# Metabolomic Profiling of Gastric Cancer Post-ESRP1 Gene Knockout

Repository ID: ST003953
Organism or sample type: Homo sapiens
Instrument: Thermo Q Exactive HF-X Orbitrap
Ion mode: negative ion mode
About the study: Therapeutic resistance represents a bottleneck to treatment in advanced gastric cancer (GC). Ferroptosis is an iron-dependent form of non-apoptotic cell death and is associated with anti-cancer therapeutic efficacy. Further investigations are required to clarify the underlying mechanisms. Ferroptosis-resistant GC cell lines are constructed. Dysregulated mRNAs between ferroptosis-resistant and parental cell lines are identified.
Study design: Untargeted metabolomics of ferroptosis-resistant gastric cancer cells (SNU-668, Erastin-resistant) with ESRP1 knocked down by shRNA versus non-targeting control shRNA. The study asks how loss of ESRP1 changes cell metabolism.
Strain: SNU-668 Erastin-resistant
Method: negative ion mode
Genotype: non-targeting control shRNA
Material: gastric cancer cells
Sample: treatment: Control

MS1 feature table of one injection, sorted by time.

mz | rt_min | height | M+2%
212.839 | 7.19 | 8.4e5 | -
355.775 | 7.19 | 6.7e5 | -
255.832 | 7.19 | 5.1e5 | -
347.860 | 7.19 | 5.0e5 | -
545.624 | 7.19 | 4.8e5 | -
382.794 | 7.19 | 4.4e5 | -
217.901 | 7.19 | 3.5e5 | -
293.823 | 7.20 | 2.3e6 | -
204.924 | 7.20 | 2.1e6 | -
237.861 | 7.20 | 1.7e6 | -
429.707 | 7.20 | 8.4e5 | -
206.921 | 7.20 | 7.2e5 | -
119.921 | 7.20 | 6.8e5 | -
160.915 | 7.20 | 6.4e5 | -
280.854 | 7.20 | 5.9e5 | -
365.831 | 7.20 | 5.7e5 | -
398.768 | 7.20 | 5.5e5 | -
423.790 | 7.20 | 4.9e5 | -
621.554 | 7.20 | 4.2e5 | -
404.685 | 7.20 | 4.0e5 | -
526.664 | 7.20 | 3.9e5 | -
94.906 | 7.20 | 3.9e5 | -
646.576 | 7.20 | 3.8e5 | -
299.814 | 7.20 | 3.6e5 | -
405.818 | 7.20 | 3.6e5 | -
135.901 | 7.20 | 3.4e5 | -
469.694 | 7.20 | 3.3e5 | -
547.621 | 7.20 | 3.2e5 | -
400.147 | 7.20 | 2.9e5 | -
178.843 | 7.20 | 2.8e5 | -
313.791 | 7.20 | 1.6e6 | -
338.812 | 7.20 | 1.6e6 | -
320.841 | 7.20 | 1.4e6 | -
147.962 | 7.20 | 1.1e6 | -
278.857 | 7.20 | 8.4e5 | -
485.669 | 7.20 | 8.1e5 | -
324.835 | 7.20 | 6.6e5 | -
276.832 | 7.20 | 5.5e5 | -
289.902 | 7.20 | 5.2e5 | -
456.726 | 7.20 | 5.1e5 | -
411.736 | 7.20 | 4.5e5 | -
462.644 | 7.20 | 4.5e5 | -
181.899 | 7.20 | 4.4e5 | -
438.755 | 7.20 | 4.3e5 | -
94.941 | 7.20 | 3.8e5 | -
570.646 | 7.20 | 3.7e5 | -
129.990 | 7.20 | 3.4e5 | -
268.801 | 7.21 | 3.1e6 | -
177.905 | 7.21 | 3.0e6 | -
231.943 | 7.21 | 9.2e5 | -
487.666 | 7.21 | 6.8e5 | -
239.858 | 7.21 | 6.2e5 | -
187.934 | 7.21 | 5.7e5 | -
245.893 | 7.21 | 5.3e5 | -
431.704 | 7.21 | 4.8e5 | -
319.825 | 7.21 | 4.7e5 | -
518.605 | 7.21 | 4.6e5 | -
536.576 | 7.21 | 4.3e5 | -
468.706 | 7.21 | 4.3e5 | -
228.902 | 7.21 | 4.2e5 | -
510.690 | 7.21 | 3.4e5 | -
257.819 | 7.21 | 2.9e5 | -
130.991 | 7.22 | 2.8e6 | -
266.804 | 7.22 | 1.8e6 | -
235.864 | 7.22 | 1.5e6 | -
216.934 | 7.22 | 1.2e6 | -
278.829 | 7.22 | 6.8e5 | -
119.923 | 7.22 | 6.6e5 | -
380.797 | 7.22 | 6.5e5 | -
119.971 | 7.22 | 6.5e5 | -
528.661 | 7.22 | 6.4e5 | -
303.851 | 7.22 | 5.7e5 | -
472.700 | 7.22 | 5.4e5 | -
520.602 | 7.22 | 4.8e5 | -
489.663 | 7.22 | 4.8e5 | -
514.684 | 7.22 | 4.4e5 | -
315.788 | 7.22 | 4.2e5 | -
572.643 | 7.22 | 4.2e5 | -
244.953 | 7.22 | 3.8e5 | -
474.698 | 7.22 | 2.8e5 | -
270.798 | 7.23 | 2.0e6 | -
210.842 | 7.23 | 1.6e6 | -
208.845 | 7.23 | 1.2e6 | -
344.730 | 7.23 | 9.7e5 | -
427.710 | 7.23 | 9.0e5 | -
412.745 | 7.23 | 8.3e5 | -
503.640 | 7.23 | 8.0e5 | -
470.703 | 7.23 | 8.0e5 | -
454.729 | 7.23 | 7.9e5 | -
383.729 | 7.23 | 7.7e5 | -
501.643 | 7.23 | 7.6e5 | -
351.781 | 7.23 | 7.1e5 | -
119.970 | 7.23 | 6.9e5 | -
326.759 | 7.23 | 6.9e5 | -
328.756 | 7.23 | 6.0e5 | -
305.848 | 7.23 | 5.9e5 | -
170.943 | 7.23 | 5.4e5 | -
162.912 | 7.23 | 5.4e5 | -
512.687 | 7.23 | 5.4e5 | -
441.687 | 7.23 | 5.1e5 | -
452.732 | 7.23 | 4.7e5 | -
619.556 | 7.23 | 4.5e5 | -
444.673 | 7.23 | 4.5e5 | -
296.800 | 7.23 | 4.4e5 | -
304.832 | 7.23 | 4.2e5 | -
563.595 | 7.23 | 4.2e5 | -
555.680 | 7.23 | 3.9e5 | -
677.515 | 7.23 | 3.5e5 | -
115.924 | 7.23 | 3.5e5 | -
578.560 | 7.23 | 3.3e5 | -
140.872 | 7.23 | 3.1e5 | -
217.865 | 7.23 | 3.0e5 | -
230.899 | 7.23 | 3.0e5 | -
297.817 | 7.24 | 1.4e6 | -
369.752 | 7.24 | 1.3e6 | -
371.749 | 7.24 | 1.1e6 | -
367.755 | 7.24 | 9.1e5 | -
138.874 | 7.24 | 8.0e5 | -
394.774 | 7.24 | 7.3e5 | -
220.871 | 7.24 | 6.4e5 | -
530.658 | 7.24 | 6.1e5 | -
243.899 | 7.24 | 5.7e5 | -
458.650 | 7.24 | 5.4e5 | -
478.618 | 7.24 | 5.3e5 | -
94.907 | 7.24 | 4.9e5 | -
379.781 | 7.24 | 4.5e5 | -
544.635 | 7.24 | 3.9e5 | -
437.766 | 7.24 | 3.9e5 | -
516.608 | 7.24 | 3.7e5 | -
602.594 | 7.24 | 3.4e5 | -
606.588 | 7.24 | 3.1e5 | -
644.578 | 7.24 | 3.0e5 | -
251.838 | 7.24 | 1.3e6 | -
136.876 | 7.24 | 8.6e5 | -
400.691 | 7.24 | 7.5e5 | -
272.795 | 7.24 | 6.4e5 | -
218.873 | 7.24 | 6.2e5 | -
460.647 | 7.24 | 5.9e5 | -
561.598 | 7.24 | 5.6e5 | -
505.637 | 7.24 | 5.4e5 | -
94.941 | 7.24 | 5.1e5 | -
410.747 | 7.24 | 5.1e5 | -
577.572 | 7.24 | 4.9e5 | -
261.867 | 7.24 | 4.7e5 | -
240.793 | 7.24 | 4.5e5 | -
234.848 | 7.24 | 4.4e5 | -
604.591 | 7.24 | 4.4e5 | -
421.793 | 7.24 | 4.3e5 | -
403.697 | 7.24 | 4.0e5 | -
532.582 | 7.24 | 3.7e5 | -
594.535 | 7.24 | 3.7e5 | -
330.753 | 7.24 | 3.6e5 | -
586.620 | 7.24 | 3.5e5 | -
617.560 | 7.24 | 3.4e5 | -
603.582 | 7.24 | 3.2e5 | -
693.489 | 7.24 | 3.0e5 | -
352.762 | 7.24 | 2.8e5 | -
284.775 | 7.25 | 2.9e6 | -
150.886 | 7.25 | 2.8e6 | -
309.797 | 7.25 | 2.2e6 | -
146.931 | 7.25 | 1.6e6 | -
154.880 | 7.25 | 1.1e6 | -
120.927 | 7.25 | 1.0e6 | -
342.733 | 7.25 | 9.8e5 | -
288.769 | 7.25 | 8.9e5 | -
418.663 | 7.25 | 7.2e5 | -
294.803 | 7.25 | 7.1e5 | -
534.579 | 7.25 | 6.7e5 | -
340.736 | 7.25 | 6.4e5 | -
277.874 | 7.25 | 4.3e5 | -
164.897 | 7.25 | 4.3e5 | -
146.975 | 7.25 | 4.1e5 | -
414.742 | 7.25 | 3.9e5 | -
384.718 | 7.25 | 3.8e5 | -
280.826 | 7.25 | 3.7e5 | -
637.528 | 7.25 | 3.6e5 | -
414.668 | 7.25 | 3.1e5 | -
118.930 | 7.26 | 2.9e6 | -
165.894 | 7.26 | 2.0e6 | -
385.726 | 7.26 | 1.1e6 | -
445.681 | 7.26 | 8.7e5 | -
476.621 | 7.26 | 6.8e5 | -
236.845 | 7.26 | 6.4e5 | -
195.876 | 7.26 | 6.3e5 | -
402.688 | 7.26 | 6.1e5 | -
346.727 | 7.26 | 5.4e5 | -
474.624 | 7.26 | 5.1e5 | -
191.854 | 7.26 | 5.1e5 | -
552.550 | 7.26 | 4.9e5 | -
610.509 | 7.26 | 4.5e5 | -
559.601 | 7.26 | 4.4e5 | -
321.823 | 7.26 | 4.2e5 | -
386.715 | 7.26 | 4.1e5 | -
428.718 | 7.26 | 3.7e5 | -
592.538 | 7.26 | 3.7e5 | -
308.780 | 7.26 | 3.4e5 | -
499.645 | 7.26 | 3.4e5 | -
286.772 | 7.27 | 2.1e6 | -
146.999 | 7.27 | 1.5e6 | -
253.835 | 7.27 | 1.3e6 | -
416.665 | 7.27 | 7.1e5 | -
141.867 | 7.27 | 5.5e5 | -
447.678 | 7.27 | 4.8e5 | -
362.701 | 7.27 | 4.8e5 | -
490.598 | 7.27 | 4.7e5 | -
633.533 | 7.27 | 3.8e5 | -
575.575 | 7.27 | 3.7e5 | -
488.674 | 7.27 | 3.4e5 | -
179.946 | 7.27 | 3.3e5 | -
311.794 | 7.28 | 3.3e6 | -
152.883 | 7.28 | 2.9e6 | -
282.778 | 7.28 | 1.9e6 | -
327.767 | 7.28 | 1.9e6 | -
325.770 | 7.28 | 1.2e6 | -
443.684 | 7.28 | 9.0e5 | -
360.704 | 7.28 | 8.2e5 | -
459.658 | 7.28 | 7.3e5 | -
519.614 | 7.28 | 6.0e5 | -
184.831 | 7.28 | 5.2e5 | -
379.808 | 7.28 | 4.5e5 | -
420.660 | 7.28 | 4.0e5 | -
457.661 | 7.28 | 3.8e5 | -
376.678 | 7.28 | 3.7e5 | -
521.611 | 7.28 | 3.6e5 | -
579.569 | 7.28 | 3.5e5 | -
399.703 | 7.28 | 3.4e5 | -
310.777 | 7.28 | 3.4e5 | -
548.556 | 7.28 | 3.2e5 | -
116.034 | 7.28 | 2.9e5 | -
132.899 | 7.28 | 1.5e6 | -
226.816 | 7.28 | 1.3e6 | -
387.723 | 7.28 | 8.0e5 | -
316.722 | 7.28 | 7.4e5 | -
267.812 | 7.28 | 6.2e5 | -
343.741 | 7.28 | 6.0e5 | -
494.592 | 7.28 | 5.6e5 | -
492.595 | 7.28 | 5.5e5 | -
401.700 | 7.28 | 5.4e5 | -
486.677 | 7.28 | 5.3e5 | -
432.639 | 7.28 | 5.0e5 | -
220.898 | 7.28 | 4.9e5 | -
292.806 | 7.28 | 4.8e5 | -
318.720 | 7.28 | 4.7e5 | -
159.878 | 7.28 | 4.7e5 | -
214.879 | 7.28 | 4.7e5 | -
341.744 | 7.28 | 4.4e5 | -
244.787 | 7.28 | 4.4e5 | -
608.512 | 7.28 | 4.3e5 | -
550.553 | 7.28 | 4.2e5 | -
546.632 | 7.28 | 4.0e5 | -
185.865 | 7.28 | 3.9e5 | -
635.531 | 7.28 | 3.6e5 | -
535.588 | 7.28 | 3.4e5 | -
82.957 | 7.28 | 3.3e5 | -
337.796 | 7.28 | 3.1e5 | -
439.763 | 7.28 | 3.0e5 | -
878.520 | 7.28 | 3.0e5 | -
331.762 | 7.28 | 3.0e5 | -
300.749 | 7.29 | 1.8e6 | -
302.746 | 7.29 | 1.4e6 | -
112.895 | 7.29 | 1.3e6 | -
166.860 | 7.29 | 1.2e6 | -
168.857 | 7.29 | 1.1e6 | -
298.751 | 7.29 | 1.1e6 | -
358.707 | 7.29 | 9.8e5 | -
352.789 | 7.29 | 9.8e5 | -
228.813 | 7.29 | 8.1e5 | -
242.790 | 7.29 | 7.6e5 | -
304.743 | 7.29 | 7.4e5 | -
461.655 | 7.29 | 6.0e5 | -
345.739 | 7.29 | 5.4e5 | -
434.636 | 7.29 | 5.4e5 | -
374.681 | 7.29 | 5.0e5 | -
359.075 | 7.29 | 4.7e5 | -
370.760 | 7.29 | 4.1e5 | -
314.725 | 7.29 | 3.7e5 | -
368.763 | 7.29 | 3.2e5 | -
566.527 | 7.29 | 2.9e5 | -
164.839 | 7.29 | 2.8e5 | -
195.762 | 7.30 | 1.2e6 | -
742.538 | 7.30 | 8.5e5 | -
770.569 | 7.30 | 4.1e5 | -
164.937 | 7.30 | 4.0e5 | -
294.831 | 7.30 | 3.7e5 | -
137.917 | 7.31 | 2.6e6 | -
830.591 | 7.31 | 9.0e5 | -
848.585 | 7.31 | 7.7e5 | -
124.923 | 7.31 | 7.0e5 | -
820.562 | 7.32 | 2.9e6 | 50
279.920 | 7.32 | 2.7e6 | -
281.917 | 7.32 | 1.7e6 | -
224.826 | 7.32 | 1.0e6 | -
199.754 | 7.32 | 8.7e5 | -
107.993 | 7.32 | 8.2e5 | -
316.707 | 7.32 | 2.7e6 | -
175.968 | 7.32 | 2.7e6 | -
166.940 | 7.32 | 2.7e6 | -
213.950 | 7.32 | 2.1e6 | -
199.855 | 7.32 | 1.8e6 | -
233.927 | 7.32 | 1.7e6 | -
245.752 | 7.32 | 1.4e6 | -
319.818 | 7.32 | 1.4e6 | -
222.829 | 7.32 | 1.4e6 | -
212.002 | 7.32 | 1.1e6 | -
121.949 | 7.32 | 8.5e5 | -
170.847 | 7.33 | 2.6e6 | -
199.751 | 7.33 | 1.9e6 | -
330.890 | 7.33 | 1.9e6 | -
163.955 | 7.33 | 1.6e6 | -
318.704 | 7.33 | 1.6e6 | -
256.895 | 7.33 | 1.4e6 | -
314.710 | 7.33 | 1.3e6 | -
218.934 | 7.33 | 1.3e6 | -
212.006 | 7.33 | 5.9e5 | -
208.905 | 7.34 | 2.8e6 | -
337.816 | 7.34 | 2.2e6 | -
315.897 | 7.34 | 2.2e6 | -
314.901 | 7.34 | 1.8e6 | -
178.833 | 7.34 | 1.7e6 | -
177.836 | 7.34 | 1.5e6 | -
794.546 | 7.34 | 1.5e6 | -
224.879 | 7.34 | 1.3e6 | -
212.943 | 7.34 | 1.2e6 | -
262.764 | 7.34 | 7.9e5 | -
292.799 | 7.35 | 3.5e6 | -
151.873 | 7.35 | 3.5e6 | -
255.836 | 7.35 | 2.9e6 | -
302.828 | 7.35 | 2.7e6 | -
399.791 | 7.35 | 2.5e6 | -
354.806 | 7.35 | 2.4e6 | -
184.879 | 7.35 | 2.2e6 | -
138.889 | 7.35 | 2.0e6 | -
304.825 | 7.35 | 1.8e6 | -
398.748 | 7.35 | 1.6e6 | -
284.852 | 7.35 | 1.5e6 | -
303.092 | 7.35 | 1.2e6 | -
322.799 | 7.35 | 1.2e6 | -
381.825 | 7.35 | 1.1e6 | -
203.855 | 7.35 | 9.8e5 | -
352.809 | 7.35 | 9.7e5 | -
158.846 | 7.35 | 3.3e6 | -
257.833 | 7.35 | 2.9e6 | -
294.796 | 7.35 | 2.8e6 | -
388.719 | 7.35 | 2.7e6 | -
401.788 | 7.35 | 2.5e6 | -
386.722 | 7.35 | 2.3e6 | -
297.778 | 7.35 | 2.2e6 | -
130.860 | 7.35 | 2.1e6 | -
184.972 | 7.35 | 2.1e6 | -
290.802 | 7.35 | 1.9e6 | -
339.813 | 7.35 | 1.9e6 | -
351.756 | 7.35 | 1.3e6 | -
210.902 | 7.35 | 1.0e6 | -
256.836 | 7.35 | 1.0e6 | -
421.709 | 7.35 | 9.3e5 | -
80.142 | 7.35 | 6.9e5 | -
201.858 | 7.36 | 3.5e6 | -
336.795 | 7.36 | 3.0e6 | -
284.768 | 7.36 | 2.9e6 | -
199.860 | 7.36 | 2.4e6 | -
438.706 | 7.36 | 2.0e6 | -
418.648 | 7.36 | 1.8e6 | -
335.819 | 7.36 | 1.8e6 | -
357.779 | 7.36 | 1.7e6 | -
396.750 | 7.36 | 1.7e6 | -
156.907 | 7.36 | 1.7e6 | -
156.966 | 7.36 | 1.7e6 | -
397.794 | 7.36 | 1.7e6 | -
140.948 | 7.36 | 1.6e6 | -
308.773 | 7.36 | 1.4e6 | -
168.937 | 7.36 | 1.4e6 | -
436.709 | 7.37 | 3.7e6 | -
370.775 | 7.37 | 3.6e6 | -
232.800 | 7.37 | 3.3e6 | -
373.773 | 7.37 | 3.3e6 | -
398.685 | 7.37 | 3.3e6 | 66
295.780 | 7.37 | 2.9e6 | -
342.786 | 7.37 | 2.7e6 | -
410.712 | 7.37 | 2.6e6 | -
407.717 | 7.37 | 2.4e6 | -
433.715 | 7.37 | 2.3e6 | -
355.782 | 7.37 | 2.0e6 | -
157.870 | 7.37 | 1.9e6 | -
356.803 | 7.37 | 1.8e6 | -
226.744 | 7.37 | 1.8e6 | -
266.764 | 7.37 | 1.8e6 | -
359.777 | 7.37 | 1.7e6 | -
280.773 | 7.37 | 1.6e6 | -
234.772 | 7.37 | 1.5e6 | -
404.693 | 7.37 | 1.4e6 | -
337.796 | 7.37 | 1.4e6 | -
223.822 | 7.37 | 1.3e6 | -
332.782 | 7.37 | 1.3e6 | -
303.097 | 7.37 | 1.2e6 | -
207.846 | 7.37 | 9.9e5 | -
423.707 | 7.37 | 9.4e5 | -
331.782 | 7.38 | 2.9e6 | -
96.927 | 7.38 | 2.7e6 | -
308.757 | 7.38 | 1.9e6 | -
409.715 | 7.38 | 1.9e6 | -
